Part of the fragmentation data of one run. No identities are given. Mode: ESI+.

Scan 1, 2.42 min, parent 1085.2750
```text
163.039 147
377.084 1000
378.088 172
```

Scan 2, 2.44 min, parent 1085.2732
```text
163.039 137
377.085 1000
378.087 169
```

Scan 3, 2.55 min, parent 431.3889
```text
163.040 145
164.081 67
165.091 1000
166.094 140
429.211 326
```

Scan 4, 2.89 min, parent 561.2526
```text
163.037 48
236.152 129
335.098 58
559.202 29
561.253 1000
```

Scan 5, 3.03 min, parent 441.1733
```text
163.039 325
185.042 43
204.082 42
255.021 44
441.172 1000
```

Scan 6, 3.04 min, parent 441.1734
```text
163.038 235
441.173 1000
```

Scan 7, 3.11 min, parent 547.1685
```text
163.040 59
186.087 50
299.109 42
327.109 1000
328.113 134
355.105 594
356.109 160
358.102 264
373.116 145
547.164 87
```

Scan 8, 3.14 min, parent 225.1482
```text
105.035 198
133.028 618
135.042 48
137.025 247
161.023 1000
162.027 117
165.018 61
179.033 403
189.019 656
207.028 104
```

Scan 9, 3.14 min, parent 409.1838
```text
409.106 233
409.183 1000
```

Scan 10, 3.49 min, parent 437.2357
```text
123.041 28
135.045 41
163.038 250
164.045 42
259.061 68
287.052 41
295.053 30
435.315 29
437.235 1000
```

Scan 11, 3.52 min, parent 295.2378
```text
97.026 75
112.111 199
152.144 347
153.147 110
163.041 211
168.139 158
196.171 143
224.165 1000
225.172 133
295.238 242
```

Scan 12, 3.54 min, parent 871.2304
```text
163.039 1000
164.043 102
273.060 57
295.060 158
297.075 48
319.081 43
325.069 48
337.092 124
499.123 60
609.146 43
```

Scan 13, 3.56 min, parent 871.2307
```text
163.039 1000
164.043 94
273.060 68
295.060 127
297.075 66
319.082 53
325.071 51
337.092 123
499.124 51
609.146 47
```

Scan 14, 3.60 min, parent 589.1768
```text
135.044 52
145.030 63
163.039 1000
164.043 104
207.087 55
211.097 98
235.083 53
253.092 196
337.092 146
427.145 242
```

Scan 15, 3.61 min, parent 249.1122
```text
128.063 414
129.070 809
141.070 659
144.057 435
159.081 1000
170.073 561
187.076 430
203.070 538
204.078 539
249.111 529
```

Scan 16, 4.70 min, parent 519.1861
```text
135.044 80
137.097 114
145.028 79
163.039 1000
164.042 121
165.088 81
319.080 66
339.145 48
```

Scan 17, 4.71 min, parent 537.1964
```text
135.045 104
137.098 76
145.028 69
163.039 1000
164.043 139
165.090 74
339.146 41
```

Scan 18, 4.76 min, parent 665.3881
```text
163.038 219
189.163 124
201.165 260
219.174 243
247.168 118
407.331 431
453.336 240
454.346 116
622.031 1000
623.035 201
```

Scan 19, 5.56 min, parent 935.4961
```text
145.050 47
191.180 32
203.174 22
205.193 25
206.195 29
439.356 136
440.358 97
441.364 29
933.501 34
935.498 1000
```

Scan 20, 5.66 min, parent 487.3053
```text
119.087 124
145.100 130
147.118 190
159.116 452
175.149 194
187.148 203
189.164 125
233.116 149
251.128 1000
252.132 190
```

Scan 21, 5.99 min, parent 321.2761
```text
139.075 108
167.023 54
202.106 65
209.151 1000
210.155 154
321.275 110
```

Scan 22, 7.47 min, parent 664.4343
```text
227.204 49
228.202 50
229.208 29
365.101 25
622.028 373
623.028 22
661.455 35
662.452 19
664.434 1000
```

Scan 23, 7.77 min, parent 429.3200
```text
137.098 85
165.092 962
166.096 111
205.122 40
429.319 1000
```

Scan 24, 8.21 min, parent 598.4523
```text
133.088 79
177.110 42
255.173 42
255.231 1000
256.235 208
365.103 88
```

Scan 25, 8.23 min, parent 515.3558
```text
163.040 107
165.091 166
175.148 33
189.092 39
191.107 35
191.136 36
515.354 1000
```

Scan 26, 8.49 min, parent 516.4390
```text
100.077 78
163.040 250
165.092 1000
166.094 80
191.109 48
192.109 53
205.121 54
250.142 45
516.444 632
```

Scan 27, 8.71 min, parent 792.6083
```text
133.088 55
184.075 112
261.180 196
307.265 109
364.244 1000
365.248 218
604.547 44
605.552 119
606.547 48
792.611 49
```

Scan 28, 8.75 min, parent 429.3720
```text
136.078 85
137.097 59
164.070 335
165.092 1000
166.094 127
177.091 57
205.124 51
```

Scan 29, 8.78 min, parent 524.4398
```text
165.091 1000
166.095 138
191.139 742
192.142 57
205.122 42
```

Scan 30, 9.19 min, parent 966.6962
```text
133.086 211
245.224 162
263.237 374
264.241 112
307.263 1000
308.268 236
701.393 275
702.396 77
745.416 102
966.696 577
```

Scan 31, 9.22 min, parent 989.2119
```text
133.088 85
177.114 93
245.224 178
263.238 445
307.264 1000
308.268 214
745.421 389
746.427 118
789.447 102
989.213 856
```

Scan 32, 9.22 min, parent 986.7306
```text
89.061 73
133.087 148
245.225 147
263.237 367
307.263 1000
308.265 194
309.276 87
745.422 218
746.416 65
789.444 80
```

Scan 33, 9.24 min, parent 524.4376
```text
88.077 45
137.096 46
148.096 49
165.091 1000
166.094 99
191.139 790
192.142 135
205.121 69
```

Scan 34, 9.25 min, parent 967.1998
```text
133.086 184
177.113 77
245.228 169
263.238 334
307.263 1000
308.266 219
701.393 268
702.402 130
745.419 210
967.196 868
```

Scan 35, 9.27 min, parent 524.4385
```text
88.077 42
148.096 52
165.091 1000
166.094 135
191.140 978
192.143 109
```

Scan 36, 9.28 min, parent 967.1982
```text
133.087 109
245.226 171
263.237 365
307.264 1000
308.267 272
325.274 84
701.390 283
745.421 129
965.643 91
967.200 801
```

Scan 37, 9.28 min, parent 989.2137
```text
133.085 97
245.226 166
263.237 402
307.262 1000
308.267 200
526.345 98
745.415 276
746.423 106
789.445 127
989.212 918
```

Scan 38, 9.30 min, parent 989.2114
```text
133.084 109
245.227 114
263.237 302
307.263 1000
308.263 156
526.338 73
745.420 227
746.424 97
789.445 129
989.211 806
```

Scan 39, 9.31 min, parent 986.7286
```text
133.088 100
177.112 83
245.227 158
263.237 320
307.263 1000
308.266 229
309.276 81
745.418 246
746.425 76
789.447 77
```

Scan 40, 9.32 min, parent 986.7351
```text
133.087 97
245.226 150
263.237 342
264.239 68
307.263 1000
308.268 243
309.271 85
526.339 84
745.418 256
789.444 94
```

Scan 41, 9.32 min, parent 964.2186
```text
133.086 155
165.090 98
177.112 87
245.227 126
263.237 340
307.262 1000
308.267 228
309.278 76
701.393 222
745.419 111
```

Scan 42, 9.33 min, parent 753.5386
```text
89.061 52
133.086 65
184.073 1000
195.122 45
245.225 42
263.236 51
307.264 245
308.268 83
472.258 49
```

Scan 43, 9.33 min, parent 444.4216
```text
151.082 51
163.100 481
164.099 70
165.089 86
429.394 1000
430.402 264
441.363 68
442.407 55
444.417 471
```

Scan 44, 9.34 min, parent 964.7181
```text
133.087 157
165.092 93
177.113 100
245.226 174
263.236 326
307.263 1000
308.267 183
309.278 79
701.391 235
745.420 87
```

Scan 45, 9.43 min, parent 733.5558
```text
133.086 98
177.114 47
184.072 72
195.125 48
245.225 49
263.238 60
307.264 435
308.264 84
309.277 45
733.559 1000
```

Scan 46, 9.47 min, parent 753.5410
```text
89.061 60
133.087 112
184.073 1000
195.123 75
263.236 68
307.263 491
308.269 60
472.252 55
497.345 59
603.373 59
```

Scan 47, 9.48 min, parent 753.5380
```text
89.062 68
133.086 100
177.114 58
184.073 1000
195.122 83
263.239 62
307.263 495
308.267 98
497.345 77
603.371 64
```

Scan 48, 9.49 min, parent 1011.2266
```text
133.086 177
144.075 71
245.226 120
263.237 241
307.263 1000
308.266 266
309.276 65
701.396 69
789.445 158
1011.224 702
```

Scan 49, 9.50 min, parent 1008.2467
```text
89.061 69
133.087 155
177.112 94
245.226 132
263.237 324
306.281 106
307.263 1000
308.268 252
601.516 72
789.444 115
```

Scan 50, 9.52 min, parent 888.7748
```text
133.086 83
165.091 1000
166.095 143
245.226 73
263.237 139
307.263 399
308.268 93
429.373 183
460.450 71
888.780 216
```

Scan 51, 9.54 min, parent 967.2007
```text
133.085 93
245.228 185
263.237 363
307.263 1000
308.266 240
309.274 86
701.391 263
702.398 98
745.417 133
967.200 921
```

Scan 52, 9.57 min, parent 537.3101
```text
165.092 106
195.089 49
537.311 1000
```

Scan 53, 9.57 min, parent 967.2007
```text
133.086 110
177.112 83
245.225 163
263.237 349
307.263 1000
308.267 248
701.393 296
702.401 102
745.418 147
967.197 964
```

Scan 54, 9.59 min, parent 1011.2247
```text
133.087 97
177.112 72
245.226 149
263.237 195
307.263 1000
308.265 167
309.275 58
325.271 51
789.447 118
1011.225 599
```

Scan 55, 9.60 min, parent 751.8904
```text
133.085 173
177.112 112
195.123 132
263.239 128
307.265 1000
308.264 181
472.262 119
497.344 161
603.365 109
603.875 99
```

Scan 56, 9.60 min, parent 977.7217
```text
133.086 151
165.091 147
177.113 86
245.226 112
263.235 223
306.279 139
307.263 1000
308.267 223
546.450 179
745.424 101
```

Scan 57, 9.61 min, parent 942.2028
```text
89.062 89
133.087 181
165.092 168
245.226 118
263.237 257
307.263 1000
308.267 211
309.276 137
516.435 128
657.372 89
```

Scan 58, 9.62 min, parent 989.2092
```text
133.087 116
245.226 166
263.238 345
307.263 970
308.266 226
526.341 91
745.419 318
746.421 108
789.444 99
989.212 1000
```

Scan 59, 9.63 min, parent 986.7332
```text
133.085 109
245.226 147
263.237 288
264.239 70
307.263 1000
308.267 193
526.341 65
745.418 237
746.423 89
789.449 66
```

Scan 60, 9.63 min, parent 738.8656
```text
133.087 254
144.077 105
245.226 95
263.238 142
307.263 1000
308.266 245
497.346 168
541.374 123
601.526 108
603.531 145
```

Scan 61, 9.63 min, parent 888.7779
```text
133.086 77
165.091 1000
166.093 121
245.226 60
263.237 112
307.263 410
308.265 80
429.372 175
460.418 79
888.781 188
```

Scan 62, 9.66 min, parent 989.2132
```text
133.086 89
245.226 179
263.238 324
307.263 1000
308.267 219
526.341 103
745.417 279
746.424 115
789.444 93
989.212 985
```

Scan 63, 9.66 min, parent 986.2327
```text
133.085 127
245.227 152
263.237 344
264.240 78
307.263 1000
308.266 227
309.275 77
745.417 266
746.421 97
789.445 78
```

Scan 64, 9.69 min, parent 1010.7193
```text
133.086 113
177.113 59
245.226 131
263.237 289
307.263 1000
308.267 203
548.354 63
789.447 150
790.447 69
1010.725 447
```

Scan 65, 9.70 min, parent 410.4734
```text
184.074 116
185.076 14
186.222 25
264.270 56
265.271 14
410.473 1000
```

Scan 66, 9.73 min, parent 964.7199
```text
133.086 135
165.090 67
245.226 170
263.237 288
307.263 1000
308.268 214
309.276 71
701.393 215
702.396 72
745.420 91
```

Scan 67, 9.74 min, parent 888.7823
```text
133.085 92
165.091 1000
166.094 87
245.228 61
263.238 103
307.263 412
308.267 92
429.372 180
430.373 63
888.779 222
```

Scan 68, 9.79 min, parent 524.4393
```text
88.076 52
165.091 1000
166.095 151
191.139 849
192.142 87
522.592 42
```

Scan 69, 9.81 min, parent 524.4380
```text
165.091 954
166.094 131
191.139 1000
192.144 94
205.124 55
522.597 47
```

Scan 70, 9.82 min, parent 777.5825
```text
89.061 71
133.087 130
177.114 71
184.073 169
245.225 98
263.239 88
307.263 681
308.267 145
497.344 107
777.585 1000
```

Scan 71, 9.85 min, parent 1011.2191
```text
133.087 112
177.112 69
245.227 96
263.237 244
307.263 1000
308.265 212
309.278 76
701.390 63
789.444 149
1011.224 471
```

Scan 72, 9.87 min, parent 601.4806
```text
133.088 17
165.091 24
303.229 17
321.239 407
322.244 78
601.481 1000
```

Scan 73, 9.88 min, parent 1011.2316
```text
133.086 101
177.114 74
245.226 118
263.236 220
307.263 1000
308.267 234
309.276 76
701.390 49
789.440 124
1011.223 483
```

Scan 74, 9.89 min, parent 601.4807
```text
321.242 391
322.249 88
601.480 1000
```

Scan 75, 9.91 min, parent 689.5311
```text
95.087 38
133.084 63
137.096 46
245.227 36
263.241 51
307.263 207
409.293 496
410.296 187
411.311 38
689.532 1000
```

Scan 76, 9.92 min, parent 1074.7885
```text
89.060 72
133.087 218
177.112 106
195.122 51
239.149 124
245.225 70
263.237 151
283.175 83
307.263 1000
308.267 239
```

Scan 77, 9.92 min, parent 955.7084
```text
133.087 132
165.091 64
177.112 72
245.228 139
263.237 218
307.263 1000
308.267 219
309.276 92
701.393 153
745.419 75
```

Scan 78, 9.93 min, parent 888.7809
```text
133.087 92
165.091 1000
166.095 104
245.228 63
263.236 107
307.263 396
308.267 119
429.373 183
460.417 79
888.782 219
```

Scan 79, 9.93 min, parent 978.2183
```text
133.087 149
165.091 96
177.112 91
245.227 112
263.237 263
307.263 1000
308.266 263
309.277 80
546.452 120
745.416 88
```

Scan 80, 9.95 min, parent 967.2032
```text
133.086 112
245.226 160
263.237 298
307.263 1000
308.267 235
309.275 65
701.394 245
702.390 84
745.419 117
967.199 847
```

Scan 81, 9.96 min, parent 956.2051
```text
133.086 131
165.092 57
177.112 70
245.226 140
263.237 249
307.263 1000
308.266 208
309.278 86
701.390 148
745.418 72
```

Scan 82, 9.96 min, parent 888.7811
```text
133.087 60
165.091 1000
166.094 118
245.225 60
263.236 84
307.263 430
308.267 94
429.372 169
460.416 70
888.781 198
```

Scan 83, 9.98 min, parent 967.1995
```text
133.086 112
245.225 157
263.236 287
307.263 1000
308.266 236
309.275 80
701.392 264
702.398 82
745.421 113
967.197 850
```

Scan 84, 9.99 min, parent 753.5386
```text
133.087 220
177.112 119
184.073 219
195.123 110
245.225 111
263.237 144
307.263 1000
308.267 167
472.258 128
497.347 121
```

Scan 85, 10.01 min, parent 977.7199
```text
133.086 135
165.091 97
177.113 67
245.226 129
263.236 232
307.263 1000
308.266 233
309.275 70
546.450 108
745.419 95
```

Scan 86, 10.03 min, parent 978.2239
```text
133.086 127
165.091 96
177.114 70
245.226 124
263.236 251
307.263 1000
308.267 230
309.276 74
546.453 87
745.420 108
```

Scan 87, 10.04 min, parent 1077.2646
```text
133.086 178
177.111 93
195.123 65
239.149 143
245.226 94
263.238 157
283.177 119
307.263 1000
308.267 219
1077.263 589
```

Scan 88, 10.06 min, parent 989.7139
```text
133.086 89
245.226 116
263.237 298
307.263 1000
308.267 239
309.275 73
745.419 237
746.422 80
789.446 63
989.713 512
```

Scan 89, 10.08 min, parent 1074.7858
```text
133.087 233
177.112 103
195.122 56
239.148 134
245.226 90
263.238 183
283.175 118
307.263 1000
308.266 190
745.419 74
```

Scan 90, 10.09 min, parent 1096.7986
```text
133.085 163
177.112 87
195.122 92
239.149 119
245.227 87
263.236 150
307.263 1000
308.267 195
309.275 52
789.442 45
```

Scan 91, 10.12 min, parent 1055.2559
```text
89.061 65
133.086 178
177.112 101
239.149 85
245.226 72
263.237 153
283.175 104
307.263 1000
308.266 198
1055.249 445
```

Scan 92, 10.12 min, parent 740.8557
```text
133.087 286
177.112 124
195.124 152
263.238 114
307.263 1000
308.265 198
450.243 118
497.347 136
581.361 122
740.850 393
```

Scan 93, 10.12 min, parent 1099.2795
```text
133.087 167
177.112 78
195.123 83
239.148 106
245.226 81
263.236 156
307.263 1000
308.267 238
309.274 62
1099.276 473
```

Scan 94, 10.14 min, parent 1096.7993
```text
89.061 51
133.087 152
177.113 93
195.124 85
239.149 135
245.227 78
263.237 170
307.263 1000
308.267 234
309.276 54
```

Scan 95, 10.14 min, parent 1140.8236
```text
133.086 158
177.112 109
245.226 87
263.237 163
281.249 53
307.263 1000
308.267 237
702.446 75
702.946 48
1097.630 88
```

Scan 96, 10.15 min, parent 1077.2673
```text
133.086 171
177.112 86
239.149 158
245.226 88
263.237 156
283.175 112
307.263 1000
308.267 212
1074.786 59
1077.263 583
```

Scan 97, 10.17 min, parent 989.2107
```text
133.087 103
245.226 121
263.237 272
264.241 69
307.263 1000
308.267 223
745.419 209
746.422 78
789.448 68
989.211 712
```

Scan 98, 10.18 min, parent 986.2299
```text
133.086 114
177.112 67
245.227 141
263.237 257
307.263 1000
308.267 234
309.278 72
745.418 169
746.423 55
789.441 57
```

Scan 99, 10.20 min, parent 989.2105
```text
133.086 106
245.226 110
263.236 243
307.263 1000
308.266 203
526.341 61
745.419 192
746.424 79
789.448 62
989.212 657
```

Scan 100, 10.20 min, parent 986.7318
```text
133.087 118
177.111 55
245.226 104
263.237 250
307.263 1000
308.267 225
309.275 81
745.418 180
746.421 62
789.444 56
```

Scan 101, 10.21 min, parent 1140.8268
```text
133.086 155
177.113 90
245.227 90
263.237 166
281.246 56
307.263 1000
308.267 190
309.275 54
702.443 57
1097.627 80
```

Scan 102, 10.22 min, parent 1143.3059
```text
133.087 132
177.113 63
245.227 69
263.237 157
307.263 1000
308.266 214
702.443 80
702.949 70
1097.630 88
1143.305 499
```

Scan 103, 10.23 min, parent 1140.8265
```text
89.061 61
133.086 153
177.112 89
245.226 73
263.237 158
281.247 56
307.263 1000
308.267 213
702.444 59
1097.628 90
```

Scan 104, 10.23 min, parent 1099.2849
```text
133.086 142
177.111 62
195.123 69
239.149 108
245.226 80
263.236 145
307.263 1000
308.266 222
833.471 43
1099.276 448
```

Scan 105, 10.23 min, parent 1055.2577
```text
89.061 70
133.086 223
177.111 110
239.149 95
245.225 77
263.237 160
283.174 144
307.263 1000
308.267 230
1055.253 521
```

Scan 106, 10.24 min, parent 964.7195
```text
133.087 123
165.092 84
177.112 68
245.227 139
263.237 283
307.263 1000
308.267 224
309.275 78
701.393 194
745.418 92
```

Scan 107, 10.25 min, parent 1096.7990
```text
89.061 55
133.086 132
177.112 85
195.123 96
239.149 126
245.226 103
263.237 141
307.263 1000
308.267 233
309.274 61
```

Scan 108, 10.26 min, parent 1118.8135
```text
133.087 126
177.112 94
195.123 79
239.150 47
245.226 79
263.237 126
307.263 1000
308.266 212
309.274 51
1053.603 52
```

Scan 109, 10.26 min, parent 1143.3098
```text
133.086 114
177.111 75
188.104 62
245.227 80
263.237 156
307.263 1000
308.266 203
702.446 82
1097.629 84
1143.303 519
```

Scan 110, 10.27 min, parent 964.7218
```text
133.086 140
165.091 74
177.112 68
245.226 134
263.237 293
307.263 1000
308.267 210
309.275 77
701.393 174
745.420 92
```

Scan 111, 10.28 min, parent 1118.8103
```text
89.061 48
133.086 137
177.112 83
195.123 83
245.227 71
263.237 159
307.263 1000
308.266 202
309.276 61
1053.601 50
```

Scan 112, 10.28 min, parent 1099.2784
```text
133.086 156
177.111 70
195.123 91
239.149 101
245.227 83
263.236 176
307.263 1000
308.266 212
833.469 65
1099.277 521
```

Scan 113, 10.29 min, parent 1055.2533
```text
89.061 74
133.086 203
177.112 89
239.149 79
245.226 74
263.237 162
283.175 127
307.263 1000
308.267 221
1055.251 573
```

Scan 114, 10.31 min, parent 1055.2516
```text
89.061 55
133.086 216
177.113 78
239.147 79
245.227 70
263.237 139
283.175 113
307.263 1000
308.266 227
1055.252 485
```

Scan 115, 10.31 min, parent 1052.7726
```text
89.061 69
133.086 199
177.112 109
239.149 90
245.226 77
263.237 138
283.174 111
307.263 1000
308.267 190
327.201 61
```

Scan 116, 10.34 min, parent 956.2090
```text
133.086 134
177.112 69
245.227 141
263.237 259
307.263 1000
308.266 198
309.277 67
701.393 150
702.398 57
745.420 83
```

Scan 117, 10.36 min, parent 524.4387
```text
88.077 48
165.091 1000
166.094 128
191.139 979
192.143 82
205.121 55
522.595 49
```

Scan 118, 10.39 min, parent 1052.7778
```text
89.062 54
133.086 194
177.112 87
239.148 95
245.224 73
263.237 145
283.175 133
307.263 1000
308.266 213
327.202 54
```

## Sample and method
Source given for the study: food metagenome
Acquired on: maXis
Method: dilution 1x
Material: Yerba Mate Traditional
Dataset: GFOP - subsets - Qemistree
Keywords: food, global foodomics
